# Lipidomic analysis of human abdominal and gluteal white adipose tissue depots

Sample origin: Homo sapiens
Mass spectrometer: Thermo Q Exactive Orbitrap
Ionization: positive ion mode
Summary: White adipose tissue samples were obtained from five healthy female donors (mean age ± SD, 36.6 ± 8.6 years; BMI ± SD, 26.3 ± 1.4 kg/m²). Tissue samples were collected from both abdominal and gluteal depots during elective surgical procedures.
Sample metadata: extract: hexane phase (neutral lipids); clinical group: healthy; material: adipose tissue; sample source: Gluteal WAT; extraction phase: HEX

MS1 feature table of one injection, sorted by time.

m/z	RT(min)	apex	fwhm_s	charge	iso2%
757.593	13.50	8.8e4	19	-	-
560.472	13.50	8.5e4	37	-	-
326.233	13.50	7.0e4	96	-	-
783.613	13.54	9.4e4	24	-	-
782.686	13.54	9.4e4	19	-	-
803.638	13.54	9.3e4	16	-	-
735.552	13.54	9.0e4	11	-	-
455.314	13.54	8.6e4	161	-	-
527.905	13.54	7.5e4	21	-	-
384.208	13.59	7.1e5	376	-	-
394.302	13.59	1.5e5	180	-	-
469.330	13.59	1.5e5	322	-	-
493.351	13.59	1.4e5	324	-	-
330.264	13.59	1.1e5	273	-	-
319.285	13.59	8.8e4	164	-	-
514.877	13.59	8.1e4	75	-	-
717.564	13.59	8.0e4	16	-	-
474.380	13.59	7.7e4	94	-	-
586.542	13.63	5.3e5	13	-	-
425.215	13.63	2.1e5	185	-	-
551.504	13.63	1.3e5	19	-	-
552.198	13.63	7.5e4	32	-	-
633.508	13.68	5.1e5	32	1	-
659.483	13.68	1.7e5	88	-	-
628.500	13.68	7.9e4	13	-	-
996.311	13.72	2.5e5	13	1	-
579.584	13.72	1.3e5	11	-	-
464.375	13.72	1.2e5	249	-	-
502.374	13.72	9.2e4	118	-	-
873.776	13.72	8.7e4	43	-	-
375.322	13.72	6.8e4	16	-	-
629.555	13.76	5.0e5	32	1	-
780.671	13.76	2.8e5	75	1	-
508.510	13.76	2.5e5	11	-	-
806.688	13.76	2.5e5	56	1	-
655.336	13.76	1.3e5	333	-	-
257.190	13.76	1.0e5	107	-	-
657.586	13.76	9.5e4	27	-	-
804.672	13.76	9.5e4	72	-	-
836.771	13.76	9.2e4	196	-	-
315.253	13.76	7.9e4	37	-	-
272.259	13.81	7.4e5	1052	-	-
708.614	13.81	5.3e5	19	1	-
419.316	13.81	4.5e5	337	1	-
411.399	13.81	2.7e5	11	-	-
626.573	13.81	2.4e5	13	-	-
379.253	13.81	1.4e5	360	-	-
388.343	13.81	1.2e5	182	-	-
531.409	13.81	1.1e5	281	-	-
459.303	13.81	1.1e5	220	-	-
411.173	13.81	9.3e4	249	-	-
415.106	13.81	8.7e4	201	-	-
682.364	13.81	8.7e4	11	-	-
285.206	13.81	7.9e4	29	-	-
646.615	13.85	5.9e5	13	1	-
701.513	13.85	4.0e5	21	1	-
668.598	13.85	3.4e5	11	-	-
726.625	13.85	2.3e5	94	1	-
631.529	13.85	1.8e5	11	-	-
730.596	13.85	1.3e5	35	-	-
433.332	13.85	1.2e5	204	-	-
396.907	13.85	7.3e4	19	-	-
792.672	13.90	1.4e6	27	1	23
832.704	13.90	2.0e5	78	1	-
820.702	13.90	1.5e5	40	-	-
837.659	13.90	1.4e5	70	-	-
850.716	13.90	8.8e4	32	-	-
301.293	13.90	7.2e4	16	-	-
578.588	13.94	1.3e6	11	1	-
797.628	13.94	1.1e6	19	1	14
600.571	13.94	4.6e5	11	-	-
605.513	13.94	1.0e5	11	-	-
549.488	13.94	9.2e4	21	-	-
253.180	13.94	8.1e4	32	-	-
675.497	13.99	3.8e5	24	1	-
813.602	13.99	2.2e5	21	1	-
683.603	13.99	1.6e5	29	-	-
269.227	13.99	1.0e5	16	-	-
349.061	13.99	8.7e4	11	-	-
270.280	13.99	8.2e4	37	-	-
268.199	13.99	7.6e4	27	-	-
771.612	14.03	1.4e6	19	1	15
737.571	14.03	3.2e5	29	-	-
787.586	14.03	2.7e5	24	1	-
857.684	14.03	1.1e5	19	-	-
825.775	14.03	8.4e4	32	-	-
417.346	14.03	7.7e4	11	-	-
711.554	14.08	1.0e6	24	1	12
559.518	14.08	1.2e5	115	-	-
628.552	14.12	1.3e6	16	-	-
633.507	14.12	6.0e5	13	-	-
745.597	14.12	3.1e5	24	1	-
727.529	14.12	3.0e5	24	-	-
630.559	14.12	1.3e5	11	-	-
269.248	14.12	9.5e4	316	-	-
740.640	14.16	5.0e5	24	1	-
488.873	14.16	3.3e5	397	-	-
755.655	14.16	2.1e5	16	-	-
642.568	14.16	1.9e5	11	-	-
902.748	14.16	1.8e5	70	1	-
876.730	14.16	1.6e5	72	1	-
573.851	14.16	1.6e5	379	-	-
277.217	14.16	1.3e5	914	-	-
852.729	14.16	1.2e5	24	-	-
766.621	14.16	1.1e5	48	-	-
464.895	14.16	1.0e5	311	-	-
561.111	14.16	9.7e4	59	-	-
259.191	14.16	9.6e4	126	-	-
330.337	14.16	8.8e4	43	-	-
378.901	14.16	8.7e4	46	-	-
826.713	14.16	8.2e4	11	-	-
429.241	14.21	1.0e6	56	1	-
685.437	14.21	9.4e5	21	1	-
701.409	14.21	8.4e5	16	1	-
732.614	14.21	6.2e5	29	1	-
701.512	14.21	6.1e5	13	-	-
399.179	14.21	3.7e5	273	-	-
437.346	14.21	3.3e5	340	-	-
681.421	14.21	3.0e5	21	1	46
515.893	14.21	2.6e5	459	-	-
738.570	14.21	1.5e5	24	-	-
626.574	14.21	1.5e5	11	-	-
317.115	14.21	1.5e5	62	-	-
703.510	14.21	1.4e5	59	-	-
818.689	14.21	1.2e5	19	-	-
411.120	14.21	1.2e5	322	-	-
659.984	14.21	1.2e5	43	-	-
753.544	14.21	1.2e5	21	-	-
571.461	14.21	1.1e5	145	-	-
460.364	14.21	1.0e5	193	-	-
776.641	14.21	1.0e5	35	-	-
674.412	14.21	1.0e5	260	-	-
479.262	14.21	9.8e4	113	-	-
504.861	14.21	8.7e4	59	-	-
454.866	14.21	8.4e4	62	-	-
326.233	14.21	7.2e4	24	-	-
594.582	14.25	2.4e5	11	-	-
369.888	14.25	1.7e5	672	-	-
858.720	14.25	1.6e5	75	1	-
422.327	14.25	1.6e5	311	-	-
372.136	14.25	1.2e5	273	-	-
507.139	14.25	1.1e5	333	-	-
284.910	14.25	8.6e4	83	-	-
620.598	14.30	7.9e5	11	1	-
758.630	14.30	2.9e5	51	-	-
351.100	14.30	2.7e5	126	-	-
928.761	14.30	1.3e5	94	-	-
862.787	14.30	1.2e5	316	-	-
709.826	14.30	8.0e4	78	-	-
296.231	14.30	8.0e4	72	-	-
461.830	14.30	7.5e4	54	-	-
285.335	14.30	7.3e4	72	-	-
252.997	14.34	9.1e4	83	-	-
455.314	14.39	8.5e4	43	-	-
495.835	14.39	7.9e4	64	-	-
782.584	14.43	6.8e5	11	1	-
765.557	14.43	4.1e5	11	-	-
787.539	14.43	3.3e5	11	-	-
279.181	14.43	7.6e4	40	-	-
480.842	14.43	6.4e4	16	-	-
673.538	14.52	1.5e5	35	-	-
761.221	14.52	7.7e4	29	-	-
426.842	14.52	7.1e4	43	-	-
536.167	14.52	6.8e4	24	-	-
628.500	14.52	6.3e4	13	-	-
694.599	14.57	2.6e5	43	1	-
699.555	14.57	1.8e5	32	1	-
929.765	14.57	9.0e4	27	-	-
265.217	14.57	8.4e4	24	-	-
877.733	14.57	7.9e4	16	-	-
424.203	14.57	7.9e4	51	-	-
333.300	14.57	7.7e4	19	-	-
439.873	14.57	6.7e4	19	-	-
720.614	14.61	1.7e5	29	-	-
725.571	14.61	1.0e5	21	-	-
385.874	14.61	6.6e4	19	-	-
666.604	14.66	3.7e5	13	-	-
671.560	14.66	2.7e5	13	-	-
324.217	14.66	1.2e5	316	-	-
301.141	14.70	9.2e5	194	-	-
393.299	14.70	5.3e5	153	-	-
668.583	14.70	2.5e5	46	1	-
838.663	14.70	7.6e4	24	-	-
815.673	14.75	2.5e5	24	1	-
820.704	14.75	1.4e5	32	-	-
889.692	14.75	1.3e5	62	-	-
782.687	14.75	1.0e5	40	-	-
702.538	14.75	9.7e4	89	-	-
301.901	14.75	8.7e4	303	-	-
385.154	14.75	8.2e4	35	-	-
454.293	14.75	8.0e4	40	-	-
335.126	14.79	7.2e5	194	1	-
437.876	14.79	2.4e5	389	-	-
884.736	14.79	1.4e5	67	-	-
442.302	14.79	1.1e5	126	-	-
415.106	14.79	9.7e4	94	-	-
661.539	14.84	1.4e6	16	1	11
451.231	14.84	3.1e5	225	-	-
677.513	14.84	2.8e5	16	1	-
508.546	14.84	2.8e5	11	-	-
299.110	14.84	2.3e5	212	-	-
759.636	14.84	1.2e5	46	-	-
288.254	14.84	7.3e4	29	-	-
784.643	14.88	2.5e5	19	-	-
789.599	14.88	1.8e5	24	-	-
763.586	14.88	1.7e5	48	-	-
394.302	14.88	1.5e5	129	-	-
863.675	14.88	1.2e5	51	-	-
578.523	14.88	8.7e4	16	-	-
563.823	14.88	7.0e4	24	-	-
645.544	14.92	1.3e6	13	1	-
640.589	14.92	1.2e6	13	1	-
632.635	14.92	1.0e6	13	1	-
638.657	14.92	5.6e5	13	1	-
654.617	14.92	4.3e5	11	-	-
255.232	14.92	1.2e5	338	-	-
644.495	14.92	8.2e4	37	-	-
834.719	14.97	9.4e5	48	1	-
839.674	14.97	7.9e5	46	1	-
634.615	14.97	2.9e5	11	-	-
744.614	14.97	1.9e5	16	-	-
910.754	14.97	1.1e5	56	-	-
855.647	14.97	9.2e4	21	-	-
268.199	14.97	8.6e4	24	-	-
558.858	14.97	8.0e4	24	-	-
722.594	14.97	7.6e4	35	-	-
808.703	15.01	4.4e5	48	1	-
813.658	15.01	3.6e5	24	1	-
619.528	15.10	4.5e5	13	1	-
614.572	15.10	1.5e5	16	-	-
906.260	15.15	1.3e6	13	1	83
881.662	15.15	1.1e5	40	-	-
915.707	15.15	1.0e5	51	-	-
391.108	15.15	8.8e4	16	-	-
860.735	15.19	8.8e5	73	1	-
865.690	15.19	8.2e5	70	1	-
755.560	15.19	7.8e5	24	1	18
648.630	15.19	4.3e5	14	-	-
379.917	15.19	2.9e5	648	-	-
904.761	15.24	5.7e5	51	1	-
878.745	15.24	3.9e5	32	1	-
909.718	15.24	2.1e5	40	1	-
302.145	15.24	1.8e5	440	-	-
883.703	15.24	1.2e5	14	-	-
289.274	15.24	8.5e4	62	-	-
729.545	15.28	9.7e5	32	1	18
930.776	15.28	5.1e5	30	1	-
781.576	15.28	4.3e5	24	-	-
935.734	15.28	2.0e5	27	1	-
852.729	15.28	1.3e5	32	-	-
628.601	15.33	1.3e6	14	1	-
794.687	15.33	2.4e5	27	1	-
853.729	15.33	1.7e5	62	-	-
811.722	15.33	1.6e5	48	-	-
804.672	15.33	1.1e5	48	-	-
933.795	15.33	1.1e5	70	-	-
259.191	15.33	8.8e4	35	-	-
552.198	15.33	8.3e4	75	-	-
429.261	15.33	8.2e4	14	-	-
319.285	15.33	7.9e4	86	-	-
703.529	15.37	1.0e6	14	1	-
537.572	15.37	2.0e5	11	-	-
799.642	15.37	1.7e5	16	-	-
385.210	15.37	9.6e4	89	-	-
342.373	15.37	9.3e4	99	-	-
333.300	15.37	8.2e4	40	-	-
939.762	15.42	1.9e5	14	-	-
791.617	15.46	1.3e6	24	1	-
423.199	15.46	3.3e5	408	1	-
811.667	15.46	1.3e5	14	-	-
935.810	15.46	1.3e5	14	-	-
441.298	15.51	3.7e5	166	-	-
807.591	15.51	2.9e5	40	1	-
768.671	15.51	1.5e5	38	-	-
490.870	15.51	1.1e5	316	-	-
252.997	15.51	7.9e4	46	-	-
656.583	15.55	1.1e6	14	1	-
886.750	15.55	9.8e5	73	1	-
891.706	15.55	8.6e5	72	1	-
661.539	15.55	7.3e5	14	-	-
782.581	15.55	3.7e5	19	-	-
675.554	15.55	2.0e5	22	-	-
909.792	15.55	1.4e5	51	-	-
907.677	15.55	1.2e5	35	-	-
349.060	15.55	1.1e5	102	-	-
427.847	15.55	1.0e5	139	-	-
784.646	15.60	3.3e5	22	1	-
789.601	15.60	2.8e5	22	1	-
841.633	15.60	1.6e5	16	-	-
648.630	15.64	1.0e6	16	1	-
670.612	15.64	7.9e5	8	-	-
622.614	15.64	7.2e5	13	1	-
644.596	15.64	5.6e5	13	1	-
836.678	15.64	2.3e5	19	1	-
269.227	15.64	2.1e5	13	-	-
385.154	15.64	9.0e4	19	-	-
330.264	15.69	8.7e4	27	-	-
722.630	15.73	9.8e5	32	1	-
727.586	15.73	6.3e5	32	1	-
818.637	15.73	4.9e5	46	-	-
833.606	15.73	2.3e5	43	-	-
743.560	15.73	1.2e5	24	-	-
265.217	15.73	9.5e4	59	-	-
536.439	15.78	4.5e5	24	1	-
410.857	15.78	1.7e5	387	-	-
751.628	15.78	7.5e4	19	-	-
810.662	15.82	4.4e5	13	1	-
815.617	15.82	3.3e5	13	-	-
862.693	15.82	9.5e4	11	-	-
696.614	15.86	8.1e5	43	1	13
701.570	15.86	5.2e5	38	1	-
830.689	15.86	1.3e5	38	-	-
478.844	15.86	1.2e5	246	-	-
641.839	15.86	1.2e5	330	-	-
268.212	15.86	1.2e5	333	-	-
417.346	15.86	1.1e5	97	-	-
261.111	15.86	9.2e4	311	-	-
284.910	15.86	8.4e4	32	-	-
779.617	15.91	2.6e5	40	-	-
848.735	15.91	1.8e5	67	-	-
670.600	15.91	1.2e5	16	-	-
753.602	15.95	3.8e5	40	1	-
853.690	15.95	1.3e5	51	-	-
702.538	15.95	8.9e4	27	-	-
843.704	16.00	1.2e6	24	1	16
912.766	16.00	8.0e5	56	1	-
620.635	16.00	7.5e5	13	1	-
917.722	16.00	7.1e5	56	1	-
748.645	16.00	6.5e5	40	1	-
810.718	16.00	4.1e5	43	-	-
815.672	16.00	3.4e5	27	1	-
944.741	16.00	1.6e5	54	-	-
498.902	16.04	5.0e5	378	-	-
911.704	16.04	3.2e5	13	1	-
822.719	16.04	1.3e5	11	-	-
941.802	16.04	1.3e5	32	-	-
980.278	16.09	1.1e6	11	1	85
812.732	16.09	4.1e5	16	-	-
817.688	16.09	3.3e5	11	-	-
874.749	16.09	2.6e5	32	1	-
493.426	16.09	1.9e5	11	-	-
270.978	16.09	1.9e5	416	-	-
372.167	16.09	9.7e4	153	-	-
817.633	16.13	8.5e5	46	-	-
740.668	16.13	2.9e5	35	-	-
855.745	16.13	2.7e5	59	-	-
879.705	16.13	2.0e5	16	1	-
583.880	16.13	1.8e5	459	-	-
834.611	16.13	1.5e5	35	-	-
928.759	16.13	1.1e5	16	-	-
256.264	16.13	1.1e5	351	-	-
705.544	16.18	8.9e5	19	1	-
439.380	16.18	3.0e5	27	-	-
465.394	16.18	1.8e5	30	-	-
710.564	16.18	1.5e5	27	-	-
932.791	16.22	1.3e6	21	1	-
883.678	16.22	6.2e5	35	1	-
937.748	16.22	4.5e5	21	1	-
736.577	16.22	2.3e5	24	1	-
505.864	16.22	2.0e5	560	-	-
519.441	16.22	1.8e5	11	-	-
943.737	16.22	1.8e5	64	-	-
493.123	16.22	1.7e5	379	-	-
754.654	16.22	1.6e5	223	-	-
809.705	16.22	1.4e5	24	-	-
273.262	16.22	1.4e5	874	-	-
251.000	16.22	1.4e5	265	-	-
521.457	16.22	1.3e5	27	-	-
772.645	16.27	1.1e6	14	1	-
911.736	16.27	5.7e5	19	1	21
935.708	16.27	4.3e5	14	1	-
636.629	16.27	3.9e5	14	-	-
777.600	16.27	3.7e5	11	-	-
835.605	16.27	2.4e5	13	-	-
556.861	16.27	2.3e5	443	-	-
702.864	16.27	1.5e5	263	-	-
573.489	16.27	1.4e5	21	-	-
304.155	16.27	1.1e5	338	-	-
285.243	16.27	1.0e5	35	-	-
829.632	16.31	2.3e5	11	-	-
857.663	16.31	2.3e5	65	1	-
826.579	16.31	1.3e5	11	-	-
824.675	16.36	5.6e5	13	1	-
936.821	16.36	3.5e5	16	-	-
491.410	16.36	1.7e5	14	-	-
811.643	16.36	1.4e5	35	-	-
636.557	16.36	1.3e5	51	-	-
909.694	16.40	7.3e5	43	1	-
746.629	16.40	5.9e5	11	-	-
744.610	16.40	4.0e5	27	-	-
437.363	16.40	2.0e5	22	-	-
773.546	16.40	1.7e5	94	-	-
909.789	16.40	1.5e5	22	-	-
830.686	16.40	1.2e5	11	-	-
674.412	16.40	1.1e5	65	-	-
798.660	16.45	1.4e6	11	1	-
803.616	16.45	5.1e5	11	1	-
881.761	16.45	4.4e5	46	1	-
806.686	16.45	4.2e5	40	1	-
880.757	16.45	3.9e5	22	-	-
